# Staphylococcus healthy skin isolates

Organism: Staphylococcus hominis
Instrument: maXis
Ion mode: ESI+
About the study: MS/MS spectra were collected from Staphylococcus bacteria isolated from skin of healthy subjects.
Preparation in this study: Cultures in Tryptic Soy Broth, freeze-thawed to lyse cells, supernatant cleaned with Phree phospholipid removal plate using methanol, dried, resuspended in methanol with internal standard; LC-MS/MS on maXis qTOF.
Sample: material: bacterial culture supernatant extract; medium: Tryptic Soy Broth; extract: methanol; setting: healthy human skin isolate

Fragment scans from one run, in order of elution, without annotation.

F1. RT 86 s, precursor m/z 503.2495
intense: m/z 187.108 / 243.110 / 244.127 / 501.273 / 503.247
moderate: m/z 102.053 / 132.078 / 133.079 / 197.128 / 229.124 / 235.114 / 241.079 / 251.062 / 274.139 / 283.091 / 296.087 / 310.113 / 344.150 / 344.184 / 372.149 / 486.211 / 500.281

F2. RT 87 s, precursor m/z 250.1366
intense: m/z 120.082 / 156.075 / 235.118 / 247.144
moderate: m/z 102.058 / 104.052 / 110.073 / 136.076 / 157.070 / 162.108 / 182.060 / 201.127 / 218.129 / 219.146 / 248.151
faint: m/z 86.086 / 121.081 / 130.052 / 156.052 / 169.094 / 207.121 / 220.132

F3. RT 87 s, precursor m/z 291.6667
intense: m/z 129.102 / 130.107 / 132.103 / 158.060 / 159.086 / 175.097 / 201.105 / 205.095 / 206.103 / 215.138 / 221.180 / 240.131 / 246.122 / 247.102 / 247.156 / 272.104 / 273.142 / 274.127 / 275.150 / 283.148 / 290.116
moderate: m/z 167.093

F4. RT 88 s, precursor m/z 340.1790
intense: m/z 244.129
moderate: m/z 110.070 / 147.075 / 227.103 / 245.131 / 249.099 / 266.126 / 305.136 / 323.145 / 340.177
faint: m/z 101.071 / 115.089 / 130.048 / 155.093 / 186.086 / 226.119 / 248.110 / 260.112 / 267.129 / 288.108 / 306.117 / 324.150

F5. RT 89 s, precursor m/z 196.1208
intense: m/z 120.081
moderate: m/z 103.052 / 129.095 / 147.116 / 169.135
faint: m/z 84.073 / 131.108 / 152.069 / 153.101 / 161.064 / 166.076 / 166.088 / 175.119 / 177.085 / 180.104 / 186.109

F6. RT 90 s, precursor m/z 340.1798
intense: m/z 244.129
moderate: m/z 110.072 / 147.076 / 227.103 / 245.132 / 249.096 / 266.124 / 288.112 / 305.137 / 323.146 / 340.181
faint: m/z 101.071 / 115.086 / 130.051 / 155.091 / 186.090 / 226.120 / 228.107 / 260.112 / 267.137 / 299.168 / 324.147

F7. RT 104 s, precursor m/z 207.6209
intense: m/z 115.088 / 130.050
moderate: m/z 84.044 / 85.049 / 86.095 / 102.053 / 123.939 / 131.058 / 143.117 / 147.076 / 166.122 / 171.086 / 171.114 / 178.065 / 189.047 / 189.078
faint: m/z 115.026 / 179.118 / 181.078 / 198.121 / 199.105 / 206.107

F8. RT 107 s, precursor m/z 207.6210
intense: m/z 130.047 / 171.111
moderate: m/z 84.041 / 101.062 / 102.055 / 115.095 / 120.060 / 126.051 / 130.090 / 143.089 / 143.121 / 144.114 / 147.076 / 148.059 / 166.127 / 182.101 / 187.070 / 189.064 / 189.078 / 192.106 / 193.138 / 206.056

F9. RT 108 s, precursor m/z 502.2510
intense: m/z 187.109 / 331.161 / 344.183 / 502.252
moderate: m/z 198.119 / 199.075 / 199.110 / 203.103 / 226.120 / 227.104 / 229.118 / 230.115 / 242.146 / 243.139 / 244.129 / 299.172 / 314.139 / 345.183 / 385.172 / 484.247 / 500.266 / 500.291

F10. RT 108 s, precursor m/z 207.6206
intense: m/z 101.071 / 130.051 / 206.101
moderate: m/z 94.055 / 98.058 / 102.059 / 120.077 / 142.047 / 145.075 / 171.146 / 176.109 / 178.070 / 179.111 / 201.124 / 206.055
faint: m/z 148.070

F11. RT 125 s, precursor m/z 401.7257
intense: m/z 244.129
moderate: m/z 147.075 / 227.102 / 245.130 / 299.207 / 300.208
faint: m/z 115.084 / 130.051 / 136.077 / 173.091 / 181.133 / 187.108 / 200.135 / 201.126 / 215.139 / 217.118 / 226.117 / 233.128 / 261.123 / 281.195 / 396.258 / 400.209

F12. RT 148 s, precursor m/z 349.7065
intense: m/z 143.118 / 171.112 / 183.148 / 217.117 / 312.188
moderate: m/z 102.054 / 120.077 / 132.101 / 155.081 / 171.148 / 184.145 / 199.105 / 211.140 / 215.146 / 218.127 / 244.132 / 244.161 / 268.156 / 290.154 / 294.173 / 313.190 / 318.163

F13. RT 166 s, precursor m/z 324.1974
intense: m/z 116.070 / 209.103 / 322.186
moderate: m/z 166.063 / 169.135 / 181.107 / 185.166 / 192.071 / 213.154 / 233.139 / 244.130
faint: m/z 110.071 / 117.071 / 183.148 / 193.089 / 210.102 / 229.156 / 261.133 / 279.143 / 304.179 / 310.214 / 324.196

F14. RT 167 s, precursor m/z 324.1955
intense: m/z 116.071 / 209.104 / 322.187
moderate: m/z 181.107 / 192.076 / 233.139 / 244.126
faint: m/z 86.096 / 110.071 / 117.075 / 120.081 / 166.062 / 183.144 / 193.079 / 211.141 / 213.161 / 227.099 / 251.146 / 261.132 / 279.144 / 280.141 / 310.227

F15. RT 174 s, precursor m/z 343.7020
intense: m/z 229.155
moderate: m/z 116.073 / 214.129 / 229.122 / 253.096
faint: m/z 112.087 / 169.106 / 183.152 / 197.102 / 213.090 / 213.155 / 215.131 / 217.133 / 225.097 / 230.111 / 230.163 / 231.160 / 243.136 / 245.129 / 249.137 / 251.151 / 311.184

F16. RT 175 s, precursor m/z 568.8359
intense: m/z 230.113
moderate: m/z 213.088 / 226.119 / 231.116 / 339.202 / 468.245
faint: m/z 129.102 / 197.128 / 198.127 / 228.170 / 229.155 / 232.120 / 243.136 / 329.181 / 440.237 / 469.248 / 568.839

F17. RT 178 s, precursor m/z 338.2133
intense: m/z 116.071 / 237.134
moderate: m/z 117.076 / 166.063 / 220.104 / 238.132 / 251.147
faint: m/z 86.097 / 110.066 / 163.089 / 164.119 / 165.115 / 183.147 / 209.134 / 211.140 / 215.142 / 223.143 / 229.158 / 235.144 / 248.149 / 251.116 / 261.128

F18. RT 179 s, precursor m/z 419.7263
intense: m/z 230.114
moderate: m/z 116.071 / 155.083 / 183.149 / 230.072 / 231.094 / 231.113 / 245.127 / 337.218 / 365.220
faint: m/z 110.071 / 127.087 / 211.151 / 212.098 / 213.080 / 217.130 / 229.123 / 229.160 / 257.135 / 268.167 / 366.223 / 399.210

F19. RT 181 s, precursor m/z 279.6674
intense: m/z 120.081 / 166.085 / 171.150 / 199.146
moderate: m/z 103.052 / 116.067 / 167.092 / 167.113 / 169.133 / 172.155 / 182.117 / 183.127 / 195.115 / 200.153 / 263.141
faint: m/z 86.094 / 98.058 / 126.051 / 164.095 / 165.116 / 169.111 / 180.102

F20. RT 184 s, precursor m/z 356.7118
intense: m/z 87.103 / 98.065 / 116.072 / 120.080 / 156.085 / 169.075 / 169.100 / 183.144 / 184.143 / 185.089 / 199.186 / 215.129 / 217.132 / 227.158 / 229.064 / 229.146 / 233.144 / 241.154 / 252.084 / 261.125 / 281.134 / 292.169

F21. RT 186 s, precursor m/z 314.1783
intense: m/z 121.083 / 217.133 / 218.141 / 224.110 / 227.119 / 245.134
moderate: m/z 119.095 / 183.144 / 214.158 / 224.122 / 226.088 / 229.143 / 231.103 / 233.095 / 263.134 / 265.122 / 269.132 / 269.162 / 275.154 / 284.142 / 284.168 / 312.192

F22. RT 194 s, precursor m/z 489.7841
intense: m/z 203.101 / 229.154 / 326.207
moderate: m/z 116.070 / 120.081 / 171.148 / 173.127 / 199.144 / 201.122 / 217.133 / 226.116 / 227.120 / 228.135 / 245.129 / 323.141 / 327.204 / 340.162 / 453.240 / 455.268
faint: m/z 230.157 / 247.146 / 342.181

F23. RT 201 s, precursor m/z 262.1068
intense: m/z 216.106
moderate: m/z 91.057 / 155.070 / 198.084 / 217.089
faint: m/z 172.071

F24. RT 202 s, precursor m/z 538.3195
intense: m/z 215.139
moderate: m/z 116.070 / 211.143 / 229.153 / 328.229
faint: m/z 170.059 / 185.129 / 219.077 / 226.115 / 229.127 / 231.117 / 243.137 / 244.127 / 245.118 / 263.145 / 326.212 / 340.154 / 380.197 / 416.702 / 429.200 / 521.279 / 536.305

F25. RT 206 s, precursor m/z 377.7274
intense: m/z 197.127 / 229.153 / 263.143 / 290.143 / 296.194
moderate: m/z 116.069 / 167.113 / 169.120 / 169.130 / 230.156 / 244.124 / 244.161 / 265.162 / 266.168 / 282.194 / 294.184 / 297.200 / 344.180 / 352.220 / 360.185 / 361.193 / 376.209

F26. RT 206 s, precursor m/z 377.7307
intense: m/z 116.072 / 197.119 / 229.154
moderate: m/z 169.132 / 171.017 / 183.146 / 188.061 / 196.123 / 213.163 / 217.131 / 223.114 / 230.159 / 237.174 / 240.175 / 254.199 / 263.136 / 265.174 / 282.185 / 290.147 / 296.191 / 360.199 / 376.213

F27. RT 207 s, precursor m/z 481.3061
intense: m/z 244.127
moderate: m/z 183.147 / 197.125 / 211.148 / 215.139 / 217.139 / 229.129 / 229.157 / 235.146 / 245.130 / 263.139 / 310.216 / 337.216 / 399.201 / 454.262
faint: m/z 116.071 / 130.056 / 147.078 / 219.138 / 226.119 / 227.102 / 252.131

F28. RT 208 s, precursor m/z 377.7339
intense: m/z 229.154
moderate: m/z 116.071 / 132.108 / 225.170 / 230.153 / 263.122 / 265.173 / 282.183 / 358.132 / 360.204 / 376.160
faint: m/z 172.095 / 180.078 / 200.125 / 212.090 / 217.135 / 229.089 / 244.024 / 265.085 / 290.141 / 310.135 / 316.172

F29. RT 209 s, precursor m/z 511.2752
intense: m/z 245.114
moderate: m/z 169.132 / 171.150 / 183.152 / 185.164 / 199.144 / 213.160 / 215.142 / 217.133 / 229.154 / 230.117 / 235.143 / 244.126 / 263.134 / 283.123 / 342.178 / 358.210 / 368.217 / 396.216 / 455.273 / 511.281
faint: m/z 339.208

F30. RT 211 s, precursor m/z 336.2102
intense: m/z 120.080 / 132.101 / 171.149 / 195.115
moderate: m/z 86.092 / 98.055 / 121.088 / 169.135 / 171.105 / 173.153 / 183.153 / 199.143 / 213.156 / 217.143 / 218.136 / 245.129 / 246.126 / 279.114 / 279.172 / 294.175 / 296.198 / 314.197

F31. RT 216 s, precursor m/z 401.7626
intense: m/z 229.155 / 251.149
moderate: m/z 116.071 / 223.159 / 234.120 / 364.235 / 376.199
faint: m/z 86.093 / 136.056 / 166.063 / 170.090 / 185.162 / 211.150 / 213.155 / 216.127 / 226.121 / 233.134 / 247.149 / 253.153 / 287.182 / 342.197 / 364.194

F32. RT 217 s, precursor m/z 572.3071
intense: m/z 229.155 / 230.110
moderate: m/z 171.144 / 183.150 / 197.092 / 199.148 / 217.128 / 227.099 / 230.067 / 230.159 / 244.129 / 245.119 / 326.188 / 342.187 / 344.175 / 345.146 / 565.304 / 570.348 / 572.308
faint: m/z 169.130 / 182.083 / 569.303

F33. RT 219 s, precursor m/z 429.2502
intense: m/z 229.155 / 299.101 / 429.252
moderate: m/z 84.061 / 116.072 / 120.067 / 158.084 / 171.093 / 174.059 / 199.085 / 227.157 / 230.148 / 244.126 / 247.115 / 247.154 / 296.096 / 298.168 / 308.179 / 316.166 / 324.105 / 364.717 / 427.248

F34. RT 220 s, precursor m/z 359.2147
intense: m/z 166.055 / 229.152 / 279.148
moderate: m/z 116.074 / 117.077 / 138.068 / 159.050 / 167.168 / 211.139 / 219.123 / 231.059 / 233.139 / 234.098 / 235.123 / 240.129 / 241.085 / 241.110 / 244.128 / 249.173 / 277.147 / 277.170 / 339.136

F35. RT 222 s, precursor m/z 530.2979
intense: m/z 215.141 / 229.155 / 530.294
moderate: m/z 116.072 / 183.153 / 199.098 / 213.159 / 217.124 / 223.111 / 230.120 / 230.164 / 235.127 / 244.132 / 245.120 / 272.165
faint: m/z 120.081 / 169.115 / 226.116 / 244.169 / 370.135 / 468.267 / 504.284

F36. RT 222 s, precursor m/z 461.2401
intense: m/z 116.072 / 205.094 / 229.157 / 263.137 / 279.172
moderate: m/z 120.082 / 121.091 / 183.089 / 188.071 / 203.110 / 215.130 / 217.133 / 226.026 / 229.119 / 235.145 / 247.141 / 255.020 / 330.154 / 370.190 / 440.239 / 443.223 / 459.241

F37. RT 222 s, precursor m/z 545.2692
intense: m/z 116.071 / 229.156 / 230.116
moderate: m/z 134.047 / 181.148 / 185.163 / 197.129 / 207.120 / 211.140 / 212.118 / 215.140 / 227.109 / 245.128 / 261.125 / 263.152 / 266.127 / 302.323 / 325.149 / 325.186 / 326.211 / 343.196 / 376.190

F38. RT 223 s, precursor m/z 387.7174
intense: m/z 229.158
moderate: m/z 99.009 / 116.075 / 169.138 / 183.154 / 186.093 / 195.112 / 197.104 / 201.129 / 203.116 / 213.129 / 215.137 / 227.141 / 250.126 / 258.073 / 274.158 / 285.123 / 302.161 / 309.158 / 325.128 / 326.204 / 385.263

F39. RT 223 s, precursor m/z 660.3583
intense: m/z 229.154 / 230.111 / 245.113 / 383.231
moderate: m/z 183.153 / 211.138 / 212.108 / 213.159 / 227.100 / 230.158 / 244.129 / 274.130 / 286.179 / 299.135 / 326.209 / 344.188 / 360.190 / 384.214 / 412.238 / 529.299 / 583.310 / 658.320

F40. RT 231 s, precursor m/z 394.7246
intense: m/z 223.144 / 251.150 / 269.147 / 279.137
moderate: m/z 105.073 / 168.054 / 194.085 / 197.134 / 217.146 / 219.154 / 222.130 / 224.145 / 231.106 / 233.123 / 243.114 / 247.158 / 251.127 / 264.126 / 281.143 / 316.165 / 350.205 / 378.203

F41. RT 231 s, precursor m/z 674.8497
intense: m/z 183.152 / 211.144 / 229.155 / 244.125
moderate: m/z 120.080 / 199.112 / 212.109 / 217.129 / 227.099 / 230.113 / 230.159 / 252.130 / 266.117 / 281.149 / 326.213 / 343.244 / 351.197 / 360.183 / 379.190 / 473.286 / 478.259 / 674.843

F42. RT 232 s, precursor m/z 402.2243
intense: m/z 243.133
moderate: m/z 116.071 / 183.148 / 197.138 / 199.110 / 201.124 / 213.125 / 229.153 / 244.140 / 257.148 / 294.186 / 358.203
faint: m/z 100.077 / 153.098 / 155.115 / 167.114 / 215.131 / 227.169 / 241.117 / 243.059 / 312.132 / 358.119

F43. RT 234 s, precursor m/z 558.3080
intense: m/z 215.137 / 229.157 / 236.137 / 264.142 / 326.208
moderate: m/z 116.076 / 120.081 / 129.084 / 167.123 / 184.082 / 194.098 / 195.094 / 219.104 / 227.099 / 230.155 / 237.130 / 256.124 / 263.135 / 323.214 / 360.164 / 360.199 / 524.352

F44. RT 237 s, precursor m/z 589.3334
intense: m/z 184.075 / 229.154 / 245.107 / 326.208 / 347.142
moderate: m/z 116.073 / 171.146 / 185.075 / 199.147 / 217.137 / 219.098 / 219.115 / 226.121 / 229.125 / 236.142 / 261.140 / 264.139 / 319.136 / 326.159 / 327.213 / 356.178 / 365.225

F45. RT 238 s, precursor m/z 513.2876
intense: m/z 229.151 / 245.116
moderate: m/z 86.097 / 171.150 / 195.107 / 199.143 / 211.143 / 217.132 / 219.125 / 227.105 / 227.129 / 246.120 / 255.115 / 256.105 / 262.135 / 263.128 / 265.158 / 283.103 / 326.172 / 342.173 / 380.174 / 510.303

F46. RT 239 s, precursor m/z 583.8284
intense: m/z 229.156 / 230.115 / 231.124 / 242.153 / 245.121 / 344.182 / 360.191 / 423.463 / 455.252 / 456.262
moderate: m/z 183.152 / 187.094 / 209.095 / 211.151 / 227.114 / 241.128 / 263.131 / 278.144 / 326.202 / 342.179 / 345.187 / 440.244

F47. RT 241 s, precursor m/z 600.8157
intense: m/z 229.155 / 383.231 / 411.223
moderate: m/z 155.080 / 211.140 / 217.128 / 227.096 / 227.117 / 245.113 / 276.120 / 286.179 / 296.176 / 312.161 / 365.215 / 392.234 / 574.285
faint: m/z 211.114 / 233.161 / 344.173 / 385.283 / 425.152 / 458.210

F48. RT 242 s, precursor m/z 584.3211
intense: m/z 183.145 / 226.119 / 229.154 / 231.124 / 259.115 / 325.189 / 326.206 / 344.187 / 360.185
moderate: m/z 114.093 / 213.089 / 213.156 / 231.061 / 231.161 / 241.156 / 244.132 / 253.135 / 344.122 / 345.044 / 350.171 / 455.265 / 469.260

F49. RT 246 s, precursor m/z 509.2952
intense: m/z 229.153 / 281.149 / 394.234
moderate: m/z 86.094 / 116.055 / 116.074 / 120.076 / 211.141 / 215.135 / 229.096 / 231.166 / 243.119 / 244.167 / 245.103 / 282.143 / 290.163 / 326.209 / 327.190 / 360.146 / 395.233 / 437.751 / 509.288

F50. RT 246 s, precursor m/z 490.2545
intense: m/z 229.153
moderate: m/z 230.157 / 359.158 / 490.257
faint: m/z 116.073 / 140.139 / 172.086 / 191.970 / 206.101 / 229.086 / 229.774 / 231.163 / 234.110 / 326.200 / 360.164 / 361.168 / 423.278 / 488.197

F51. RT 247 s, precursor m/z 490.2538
intense: m/z 229.154
moderate: m/z 230.152 / 359.152 / 490.259
faint: m/z 107.051 / 120.081 / 170.054 / 173.128 / 175.098 / 199.141 / 213.066 / 230.121 / 231.118 / 231.158 / 252.170 / 260.113 / 263.130 / 303.204 / 314.214 / 360.170 / 369.198 / 473.244

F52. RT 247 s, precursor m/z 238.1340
intense: m/z 238.133
moderate: m/z 105.032 / 123.044 / 163.073 / 194.097
faint: m/z 117.092 / 164.068 / 227.081

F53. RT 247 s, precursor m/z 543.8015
intense: m/z 116.071 / 229.156
moderate: m/z 117.072 / 132.103 / 215.137 / 233.134 / 255.120 / 261.128 / 360.198 / 473.275
faint: m/z 86.100 / 183.144 / 230.157 / 233.114 / 234.149 / 245.109 / 264.146 / 290.129 / 337.172 / 392.179 / 505.231 / 525.201

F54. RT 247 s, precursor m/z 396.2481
intense: m/z 212.120 / 229.149 / 353.201
moderate: m/z 84.092 / 117.094 / 129.103 / 167.067 / 168.078 / 195.090 / 219.149 / 223.110 / 230.129 / 234.134 / 248.147 / 291.083 / 308.211 / 311.185 / 322.224 / 325.201 / 326.215 / 336.169 / 377.149

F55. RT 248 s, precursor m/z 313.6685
intense: m/z 116.072 / 273.136
moderate: m/z 116.049 / 160.050 / 178.055 / 183.142 / 188.045 / 206.056 / 211.148 / 274.138 / 301.129
faint: m/z 86.088 / 117.078 / 160.034 / 205.079 / 217.069 / 218.056 / 230.165 / 255.119 / 277.218 / 289.124 / 302.126

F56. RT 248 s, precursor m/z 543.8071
intense: m/z 116.073 / 229.155 / 233.134
moderate: m/z 187.146 / 207.110 / 211.138 / 213.082 / 215.091 / 217.136 / 231.157 / 244.111 / 245.124 / 250.159 / 265.111 / 266.145 / 326.217 / 358.183 / 360.185 / 377.230 / 386.187 / 392.165 / 475.259

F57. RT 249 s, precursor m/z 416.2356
intense: m/z 257.145 / 416.236
moderate: m/z 116.067 / 175.125 / 177.068 / 179.141 / 181.075 / 187.093 / 200.043 / 213.123 / 227.084 / 238.119 / 241.117 / 255.174 / 258.148 / 264.123 / 268.182 / 302.066 / 324.161 / 361.185 / 361.219 / 371.228

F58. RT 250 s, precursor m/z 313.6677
intense: m/z 116.073 / 273.133 / 301.129
moderate: m/z 178.062 / 188.047 / 206.057 / 274.136 / 302.141
faint: m/z 86.100 / 117.073 / 143.083 / 160.053 / 179.064 / 183.150 / 195.115 / 200.161 / 207.059 / 218.077 / 231.126 / 231.218 / 255.116 / 295.223

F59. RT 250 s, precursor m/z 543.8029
intense: m/z 116.070 / 207.116 / 229.155
moderate: m/z 136.078 / 138.056 / 151.117 / 201.062 / 217.085 / 227.154 / 230.112 / 233.124 / 239.123 / 244.120 / 245.109 / 245.880 / 250.096 / 263.148 / 318.122 / 326.130 / 337.220 / 397.200 / 533.369

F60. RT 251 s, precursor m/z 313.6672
intense: m/z 116.069 / 273.130 / 301.126
moderate: m/z 81.033 / 116.035 / 155.109 / 178.037 / 178.056 / 183.126 / 183.147 / 188.048 / 200.165 / 206.052 / 274.088 / 274.131 / 277.205 / 279.044 / 286.140 / 302.140
faint: m/z 193.112 / 198.164 / 206.022
